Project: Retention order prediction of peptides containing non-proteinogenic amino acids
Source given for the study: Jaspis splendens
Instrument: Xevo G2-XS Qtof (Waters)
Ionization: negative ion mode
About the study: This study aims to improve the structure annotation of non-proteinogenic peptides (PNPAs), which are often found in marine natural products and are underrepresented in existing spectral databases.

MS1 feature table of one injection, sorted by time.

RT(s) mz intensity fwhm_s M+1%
784 190.930 3.8e2 1 -
784 235.926 3.4e2 1 -
784 129.938 2.8e2 1 -
784 187.940 2.9e2 1 -
785 352.851 2.3e2 1 -
785 420.807 2.2e2 1 -
785 145.930 5.4e2 1 -
785 235.920 2.7e2 1 -
785 101.940 4.0e2 2 -
785 190.929 3.5e2 1 -
785 217.868 2.4e2 1 -
785 129.934 2.2e2 0 -
786 116.923 3.2e2 2 -
786 231.935 2.2e2 1 -
786 235.932 2.2e2 1 -
786 262.855 3.4e2 1 -
786 173.867 2.6e2 2 -
786 303.864 2.2e2 1 -
786 101.942 3.7e2 2 -
787 263.863 3.7e2 1 -
787 307.855 5.3e2 5 -
787 146.948 2.2e2 2 -
787 173.873 2.1e2 3 -
787 190.930 5.5e2 2 -
787 217.863 3.7e2 2 -
788 420.784 2.9e2 1 -
788 262.858 3.7e2 1 -
788 101.937 3.3e2 1 -
788 190.935 2.6e2 2 -
788 217.859 4.8e2 2 -
788 352.853 3.7e2 2 -
789 102.954 4.6e2 1 -
789 235.926 4.3e2 1 -
789 101.945 4.2e2 1 -
789 218.863 2.9e2 1 -
789 100.933 2.2e2 1 -
789 424.784 2.6e2 1 -
789 145.924 2.2e2 1 -
790 101.940 4.5e2 1 -
790 307.850 5.5e2 1 -
790 352.857 4.2e2 2 -
790 102.948 5.6e2 1 -
790 190.926 3.4e2 1 -
790 235.922 2.2e2 1 -
790 145.935 5.0e2 2 -
790 207.936 2.8e2 1 -
790 190.923 3.2e2 1 -
790 352.843 2.6e2 1 -
790 303.857 2.5e2 0 -
791 101.942 3.5e2 2 -
791 101.938 4.0e2 1 -
791 218.868 2.2e2 2 -
791 190.929 3.6e2 2 -
791 187.947 3.3e2 1 -
791 352.850 2.8e2 1 -
792 190.933 2.8e2 1 -
792 173.869 2.2e2 1 -
792 498.793 2.3e2 1 -
792 262.858 2.9e2 2 -
793 453.793 2.6e2 1 -
793 235.930 3.7e2 2 -
793 263.870 4.9e2 1 -
793 307.851 3.5e2 2 -
793 102.944 2.9e2 1 -
794 173.868 2.4e2 1 -
794 145.939 2.7e2 1 -
794 278.855 2.4e2 1 -
794 262.854 2.8e2 2 -
795 187.943 3.1e2 1 -
795 190.926 4.4e2 2 -
795 146.944 5.5e2 1 -
795 262.864 3.6e2 1 -
795 217.866 3.1e2 1 -
795 217.853 2.3e2 1 -
795 235.926 3.8e2 1 -
796 307.855 4.9e2 1 -
796 116.930 3.0e2 1 -
796 173.870 2.8e2 1 -
796 101.941 5.0e2 3 -
796 116.927 3.0e2 2 -
796 307.863 2.8e2 1 -
796 217.856 3.7e2 2 -
796 218.869 2.9e2 1 -
797 146.933 3.5e2 1 -
797 146.944 4.0e2 1 -
797 190.926 3.5e2 1 -
797 307.872 2.6e2 1 -
797 469.789 2.2e2 1 -
797 218.866 2.2e2 1 -
798 262.863 2.8e2 1 -
798 352.858 5.3e2 1 -
798 173.867 2.3e2 1 -
798 307.846 2.2e2 1 -
798 217.863 5.2e2 1 -
799 218.870 3.0e2 1 -
799 190.928 5.4e2 1 6
799 424.780 2.3e2 0 -
799 101.941 5.0e2 1 -
799 173.870 2.6e2 2 -
800 102.950 5.8e2 4 -
800 352.852 4.6e2 2 -
800 307.849 3.0e2 1 -
800 498.785 2.3e2 1 -
800 307.873 2.4e2 1 -
800 263.869 3.8e2 1 -
800 262.856 3.7e2 2 -
801 217.861 4.1e2 0 -
801 207.927 3.6e2 1 -
801 101.943 2.5e2 1 -
801 217.855 2.6e2 1 -
801 235.924 4.3e2 2 -
801 263.865 3.7e2 4 -
801 453.790 2.2e2 1 -
802 116.929 2.5e2 4 -
802 116.932 2.4e2 1 -
802 352.864 2.8e2 1 -
802 101.944 3.3e2 1 -
802 263.863 2.8e2 2 -
803 307.847 2.9e2 1 -
803 352.868 2.2e2 1 -
803 262.857 4.4e2 1 -
803 336.857 3.4e2 0 -
803 469.781 2.7e2 1 -
803 207.934 2.4e2 1 -
803 352.850 4.8e2 1 16
804 102.951 3.6e2 1 -
804 263.869 3.4e2 2 -
804 235.922 3.3e2 1 -
804 145.926 4.3e2 1 -
804 190.932 3.1e2 1 -
804 207.929 2.2e2 2 -
805 352.848 3.9e2 1 -
805 262.858 2.9e2 1 -
805 262.854 2.6e2 1 -
806 217.863 5.5e2 1 -
806 101.940 3.7e2 2 -
806 235.927 5.2e2 2 -
806 101.939 3.9e2 1 -
806 352.846 3.2e2 1 -
807 352.853 4.6e2 1 -
807 101.940 3.4e2 2 -
808 352.861 3.6e2 2 -
808 190.936 2.8e2 1 -
808 262.863 2.7e2 1 -
808 235.924 3.2e2 1 -
808 190.927 4.1e2 2 -
808 352.847 3.8e2 1 -
809 263.868 2.8e2 1 -
809 207.934 2.2e2 1 -
809 262.856 2.9e2 1 -
809 145.940 2.6e2 1 -
809 217.859 3.7e2 1 -
809 146.933 3.7e2 1 -
809 235.933 3.8e2 2 -
810 235.922 3.1e2 2 -
812 217.860 3.7e2 2 -
812 263.868 3.3e2 2 8
812 101.935 2.2e2 1 -
812 262.858 3.8e2 1 -
812 235.927 3.8e2 1 -
812 218.871 2.3e2 1 -
812 187.936 2.2e2 0 -
812 190.930 5.1e2 1 -
812 352.856 4.6e2 2 -
813 102.943 2.5e2 1 -
813 145.931 5.7e2 2 -
813 352.850 4.5e2 2 -
813 352.862 3.5e2 2 20
814 263.865 4.6e2 2 -
814 217.859 4.2e2 1 -
814 190.928 4.4e2 1 -
814 146.942 5.5e2 1 -
814 145.927 5.4e2 1 -
814 146.947 3.3e2 1 -
814 453.777 2.8e2 1 -
814 101.940 5.2e2 1 -
814 190.923 4.1e2 0 -
815 235.921 3.3e2 1 -
815 218.871 2.3e2 1 -
815 102.953 3.7e2 1 -
815 207.931 3.1e2 1 -
815 307.843 2.5e2 1 -
816 145.929 5.6e2 1 -
816 190.931 3.3e2 1 -
816 263.858 2.7e2 1 -
816 352.844 2.4e2 1 -
816 217.866 4.3e2 1 -
816 101.942 3.0e2 1 -
816 102.955 2.3e2 1 -
816 235.922 3.4e2 2 -
816 262.861 2.4e2 1 -
816 145.943 2.2e2 1 -
817 217.861 5.0e2 1 -
817 146.946 3.3e2 1 -
817 308.855 2.7e2 1 -
818 352.860 3.0e2 1 -
818 352.853 4.1e2 3 -
818 217.863 3.0e2 1 -
819 207.931 2.2e2 0 -
819 145.929 5.6e2 2 -
